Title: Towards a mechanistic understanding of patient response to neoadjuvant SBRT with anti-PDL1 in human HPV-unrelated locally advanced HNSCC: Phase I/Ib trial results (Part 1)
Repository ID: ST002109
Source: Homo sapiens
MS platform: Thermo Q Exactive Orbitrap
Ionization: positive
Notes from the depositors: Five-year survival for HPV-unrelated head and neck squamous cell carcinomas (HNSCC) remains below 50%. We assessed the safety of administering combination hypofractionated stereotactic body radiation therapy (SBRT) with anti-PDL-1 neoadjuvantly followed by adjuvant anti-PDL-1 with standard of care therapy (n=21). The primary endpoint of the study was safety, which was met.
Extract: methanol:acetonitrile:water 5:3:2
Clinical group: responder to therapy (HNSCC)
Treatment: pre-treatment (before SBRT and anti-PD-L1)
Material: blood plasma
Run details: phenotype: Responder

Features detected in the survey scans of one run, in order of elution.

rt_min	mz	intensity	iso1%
0.87	237.221	2.8e4	-
0.87	179.107	2.7e4	-
0.88	135.081	7.2e4	-
0.88	168.013	5.5e4	-
0.88	73.533	2.9e4	-
0.88	133.102	2.2e4	-
0.89	196.008	2.5e4	-
0.89	447.099	2.3e4	-
0.89	197.117	2.2e4	-
0.90	167.055	2.2e5	-
0.90	166.050	2.9e4	-
0.91	193.122	2.8e4	-
0.91	83.537	2.8e4	-
0.91	95.050	2.7e4	-
0.91	172.206	2.6e4	-
0.91	73.066	5.3e4	-
0.91	162.058	3.8e4	-
0.92	172.977	2.4e5	-
0.92	224.063	1.7e5	-
0.92	434.169	1.4e5	33
0.92	465.127	7.7e4	-
0.92	99.513	7.0e4	-
0.92	153.998	6.5e4	-
0.92	360.151	6.4e4	-
0.92	225.043	6.2e4	-
0.92	151.075	5.3e4	-
0.92	226.084	5.1e4	-
0.92	684.202	4.6e4	-
0.92	510.185	3.9e4	-
0.92	657.226	3.6e4	-
0.92	182.092	3.3e4	-
0.92	363.036	3.2e4	-
0.92	141.102	3.2e4	-
0.92	190.979	3.0e4	-
0.92	613.163	2.7e4	-
0.92	321.081	2.6e4	-
0.92	211.133	2.5e4	-
0.92	762.179	2.4e4	-
0.92	156.966	2.3e4	-
0.93	148.097	2.6e4	-
0.93	224.128	2.5e4	-
0.93	94.066	2.3e4	-
0.95	95.086	6.2e4	-
0.95	411.093	2.9e4	-
0.95	129.055	1.4e5	-
0.95	656.226	5.9e4	-
0.95	357.066	3.1e4	-
0.95	221.117	2.8e4	-
0.95	121.040	2.6e4	-
0.95	152.036	2.5e4	-
0.95	359.028	2.4e4	-
0.95	521.118	2.3e4	-
0.96	120.981	3.1e4	-
0.96	148.060	2.1e4	-
0.97	181.026	7.7e4	-
0.97	262.038	2.6e4	-
1.01	218.139	9.3e4	-
1.01	103.087	2.5e4	-
1.04	129.055	1.6e5	-
1.04	280.162	5.8e4	-
1.04	115.964	5.0e4	-
1.04	232.064	4.2e4	-
1.04	83.537	3.6e4	-
1.04	121.101	3.5e4	-
1.04	253.216	3.1e4	-
1.04	94.547	3.0e4	-
1.04	216.123	2.8e4	-
1.04	224.128	2.6e4	-
1.04	363.036	2.6e4	-
1.04	197.117	2.5e4	-
1.04	184.060	2.4e4	-
1.04	174.957	2.3e4	-
1.04	148.097	2.3e4	-
1.04	118.032	2.2e4	-
1.04	125.024	2.1e4	-
1.04	269.107	2.4e4	-
1.06	133.101	2.6e4	-
1.08	111.541	2.8e4	-
1.08	174.953	2.2e4	-
1.08	129.055	1.7e5	-
1.08	108.045	7.6e4	-
1.08	411.093	3.3e4	-
1.08	150.091	3.1e4	-
1.08	179.092	2.9e4	-
1.08	129.091	2.7e4	-
1.08	613.163	2.5e4	-
1.08	112.062	2.4e4	-
1.08	185.092	2.2e4	-
1.09	186.981	4.2e4	-
1.09	153.033	4.1e4	-
1.09	94.066	3.0e4	-
1.09	154.123	2.9e4	-
1.09	172.018	2.4e4	-
1.09	208.097	2.3e4	-
1.10	150.055	2.3e4	-
1.10	102.536	9.8e4	-
1.10	139.988	7.7e4	-
1.10	185.983	5.5e4	-
1.10	173.030	5.1e4	-
1.10	247.129	3.4e4	-
1.10	113.108	3.4e4	-
1.10	179.107	2.9e4	-
1.10	103.087	2.8e4	-
1.10	161.970	2.6e4	-
1.11	130.008	2.0e5	-
1.11	171.034	1.1e5	-
1.11	184.986	9.8e4	-
1.11	156.042	7.8e4	-
1.11	111.520	6.5e4	-
1.11	185.023	6.4e4	-
1.11	199.029	6.1e4	-
1.11	91.028	5.3e4	-
1.11	75.101	3.8e4	-
1.11	510.185	3.7e4	-
1.11	183.113	3.5e4	-
1.11	164.067	3.4e4	-
1.11	129.074	3.3e4	-
1.11	182.093	3.2e4	-
1.11	217.105	3.0e4	-
1.11	181.988	2.8e4	-
1.11	158.986	2.7e4	-
1.11	122.097	2.5e4	-
1.11	180.990	2.4e4	-
1.11	116.002	2.4e4	-
1.11	109.522	2.4e4	-
1.12	113.097	2.6e4	-
1.12	125.043	2.5e4	-
1.12	141.051	3.0e4	-
1.13	129.055	1.3e5	-
1.13	156.991	5.8e4	-
1.13	190.107	2.9e4	-
1.13	197.992	2.3e4	-
1.13	106.050	2.2e4	-
1.13	73.533	3.9e4	-
1.13	70.030	3.0e4	-
1.13	239.149	2.2e4	-
1.14	322.077	2.7e4	-
1.15	122.072	4.7e4	-
1.15	199.108	4.2e4	-
1.15	301.141	3.5e4	-
1.15	128.082	3.4e4	-
1.15	135.117	3.2e4	-
1.15	539.146	3.0e4	-
1.15	269.107	2.8e4	-
1.15	118.032	2.5e4	-
1.15	163.112	2.5e4	-
1.15	232.980	2.3e4	-
1.17	150.014	6.1e4	-
1.17	131.049	3.9e4	-
1.17	193.122	2.4e4	-
1.17	209.092	7.6e4	-
1.17	100.012	4.0e4	-
1.17	176.030	3.1e4	-
1.17	119.086	2.3e4	-
1.18	129.055	1.6e5	-
1.18	99.056	1.5e5	-
1.18	126.103	5.2e4	-
1.18	192.065	3.0e4	-
1.18	374.098	2.8e4	-
1.18	269.247	2.8e4	-
1.18	200.201	2.8e4	-
1.18	214.107	2.7e4	-
1.18	203.091	2.2e4	-
1.19	556.173	1.4e5	-
1.19	149.045	1.2e5	-
1.19	255.232	1.2e5	-
1.19	145.035	1.2e5	-
1.19	149.060	8.3e4	-
1.19	227.200	7.9e4	-
1.19	135.003	7.8e4	-
1.19	271.227	7.5e4	-
1.19	126.972	7.2e4	-
1.19	205.086	7.2e4	-
1.19	183.138	5.0e4	-
1.19	482.154	3.6e4	-
1.19	241.179	3.5e4	-
1.19	337.075	3.4e4	-
1.19	140.082	3.4e4	-
1.19	101.035	3.3e4	-
1.19	263.149	3.2e4	-
1.19	357.066	3.0e4	-
1.19	331.284	2.9e4	-
1.19	406.138	2.9e4	-
1.19	188.071	2.9e4	-
1.19	429.089	2.7e4	-
1.19	130.159	2.6e4	-
1.19	658.225	2.6e4	-
1.19	762.179	2.6e4	-
1.19	227.022	2.3e4	-
1.19	143.082	2.1e4	-
1.19	704.212	5.1e4	-
1.19	100.025	5.0e4	-
1.19	111.541	3.6e4	-
1.19	129.091	3.0e4	-
1.19	174.128	2.9e4	-
1.19	100.033	2.7e4	-
1.20	179.107	2.7e4	-
1.20	112.062	2.5e4	-
1.21	595.136	3.2e4	-
1.22	154.967	3.5e4	-
1.22	83.537	3.5e4	-
1.22	125.024	2.0e4	-
1.23	129.055	1.5e5	-
1.23	69.071	2.7e4	-
1.23	172.018	2.4e4	-
1.23	141.102	2.0e4	-
1.25	94.547	2.5e4	-
1.25	193.122	2.2e4	-
1.25	152.100	2.1e4	-
1.25	119.086	2.0e4	-
1.27	594.158	2.7e4	-
1.27	109.029	3.5e4	-
1.27	331.284	2.7e4	-
1.27	171.065	2.4e4	-
1.29	100.051	4.6e4	-
1.30	129.055	1.3e5	-
1.30	406.138	3.6e4	-
1.30	169.097	3.2e4	-
1.30	168.055	2.7e4	-
1.30	116.002	2.7e4	-
1.30	120.066	2.3e4	-
1.31	121.065	2.1e4	-
1.34	82.538	1.7e5	-
1.34	129.055	1.7e5	-
1.34	176.013	1.2e5	-
1.34	84.960	5.9e4	-
1.34	113.108	2.7e4	-
1.34	174.954	2.7e4	-
1.34	163.112	2.5e4	-
1.34	191.956	2.5e4	-
1.34	125.024	2.3e4	-
1.35	201.148	2.3e4	-
1.36	79.019	2.2e5	-
1.36	263.149	2.6e4	-
1.36	217.105	2.5e4	-
1.36	174.957	2.2e4	-
1.37	167.977	2.6e4	-
1.37	122.058	8.9e4	-
1.37	182.058	3.2e4	-
1.37	109.076	3.2e4	-
1.37	125.043	2.9e4	-
1.37	148.088	2.5e4	-
1.39	103.039	1.5e5	-
1.39	145.134	3.8e4	-
1.39	83.038	2.9e4	-
1.39	101.073	2.9e4	-
1.39	70.013	7.2e4	-
1.39	135.945	2.8e4	-
1.39	594.158	2.4e4	-
1.40	88.024	1.9e5	-
1.40	122.020	5.1e4	-
1.40	120.066	2.3e4	-
1.41	148.018	1.7e5	-
1.41	129.055	1.6e5	-
1.41	95.050	2.4e4	-
1.41	75.056	2.0e5	-
1.41	87.092	7.9e4	-
1.41	110.009	4.3e4	-
1.41	126.066	3.6e4	-
1.41	141.102	3.0e4	-
1.41	103.087	2.8e4	-
1.41	110.522	2.1e4	-
1.42	98.513	1.9e5	-
1.42	85.077	1.8e5	-
1.42	98.072	6.2e4	-
1.42	116.043	3.5e4	-
1.42	112.067	3.4e4	-
1.42	88.113	2.8e4	-
1.42	150.077	2.4e4	-
1.43	112.062	2.7e4	-
1.43	76.077	2.3e4	-
1.44	114.972	1.7e5	-
1.44	189.959	7.3e4	-
1.44	120.981	4.7e4	-
1.44	155.975	3.3e4	-
1.44	232.980	2.9e4	-
1.44	121.040	2.9e4	-
1.44	658.224	2.8e4	-
1.44	211.133	2.5e4	-
1.45	148.977	1.9e5	-
1.45	120.024	1.9e5	-
1.45	200.972	1.9e5	-
1.45	129.055	1.8e5	-
1.45	141.959	1.6e5	-
1.45	147.056	1.6e5	-
1.45	230.982	6.2e4	-
1.45	102.971	5.4e4	-
1.45	166.943	4.6e4	-
1.45	69.034	4.3e4	-
1.45	102.014	4.2e4	-
1.45	162.998	3.6e4	-
1.45	214.004	3.3e4	-
1.45	301.141	2.8e4	-
1.45	149.940	2.7e4	-
1.45	186.112	2.6e4	-
1.45	113.024	3.6e4	-
1.45	241.179	3.2e4	-
1.45	215.164	2.9e4	-
1.45	193.122	2.8e4	-
1.45	208.097	2.4e4	-
1.45	403.968	2.3e4	-
1.45	98.014	2.3e4	-
1.46	128.019	1.4e5	-
1.46	204.123	2.9e4	-
1.46	111.985	9.9e4	-
1.46	129.074	4.1e4	-
1.46	162.007	3.8e4	-
1.46	183.065	3.4e4	-
1.46	140.987	3.0e4	-
1.46	164.067	2.5e4	-
1.46	667.176	2.3e4	-
1.48	81.034	2.9e4	-
1.48	237.221	2.4e4	-
1.49	156.042	8.6e4	-
1.49	173.117	5.2e4	-
1.49	146.961	4.8e4	-
1.49	128.062	4.6e4	-
1.49	127.058	3.4e4	-
1.49	232.980	3.0e4	-
1.49	69.071	2.8e4	-
1.50	227.102	1.1e5	-
1.50	141.983	6.0e4	-
1.50	159.065	3.0e4	-
1.50	111.541	3.0e4	-
1.50	107.086	2.9e4	-
1.50	94.066	2.7e4	-
1.50	220.118	3.5e4	-
1.50	297.242	3.4e4	-
1.50	520.139	3.1e4	-
1.50	179.107	2.9e4	-
1.50	197.117	2.8e4	-
1.50	232.154	2.8e4	-
1.50	510.185	2.7e4	-
1.50	224.128	2.6e4	-
1.50	190.107	2.6e4	-
1.50	150.055	2.6e4	-
1.50	161.970	2.5e4	-
1.51	100.510	2.4e4	-
1.51	155.975	3.1e4	-
1.51	89.072	2.7e4	-
1.51	137.071	2.4e4	-
1.52	174.076	2.2e4	-
1.54	263.087	9.0e4	-
1.54	185.154	3.9e4	-
1.54	269.247	2.5e4	-
1.55	100.033	3.5e4	-
1.55	135.945	2.4e4	-
1.56	141.091	8.4e4	-
1.57	139.982	1.8e5	-
1.57	169.977	1.7e5	-
1.57	159.969	1.5e5	-
1.57	130.967	1.3e5	-
1.57	131.974	1.3e5	-
1.57	221.051	1.1e5	-
1.57	167.070	7.1e4	-
1.57	332.119	6.9e4	-
1.57	156.966	5.9e4	-
1.57	204.967	5.9e4	-
1.57	261.039	4.9e4	-
1.57	141.055	4.2e4	-
1.57	197.992	3.7e4	-
1.57	216.123	3.6e4	-
1.57	96.962	3.4e4	-
1.57	406.138	3.3e4	-
1.57	80.025	3.2e4	-
1.57	190.993	3.1e4	-
1.57	172.169	3.1e4	-
1.57	221.985	3.0e4	-
1.57	135.117	2.8e4	-
1.57	374.097	2.7e4	-
1.57	253.216	2.7e4	-
1.57	594.158	2.7e4	-
1.57	122.060	4.7e4	-
1.57	221.117	3.3e4	-
1.58	248.009	2.9e4	-
1.59	323.980	1.7e5	-
1.59	325.977	5.6e4	-
1.59	305.030	4.9e4	-
1.59	544.071	4.7e4	-
1.59	167.977	3.0e4	-
1.59	112.067	2.8e4	-
1.59	297.242	2.6e4	-
1.59	120.081	2.5e4	-
1.60	244.014	1.6e5	-
1.60	170.081	7.0e4	-
1.60	309.986	5.3e4	-
1.60	130.077	5.2e4	-
1.60	324.001	4.6e4	-
1.60	286.008	4.4e4	-
1.60	389.973	4.1e4	-
1.60	265.975	4.0e4	-
1.60	165.091	3.4e4	-
1.60	202.107	3.2e4	-
1.60	227.164	3.1e4	-
1.60	256.060	3.1e4	-
1.60	520.139	2.9e4	-
1.60	237.221	2.8e4	-
1.60	179.107	2.5e4	-
1.60	269.247	2.5e4	-
1.60	306.014	6.2e4	-
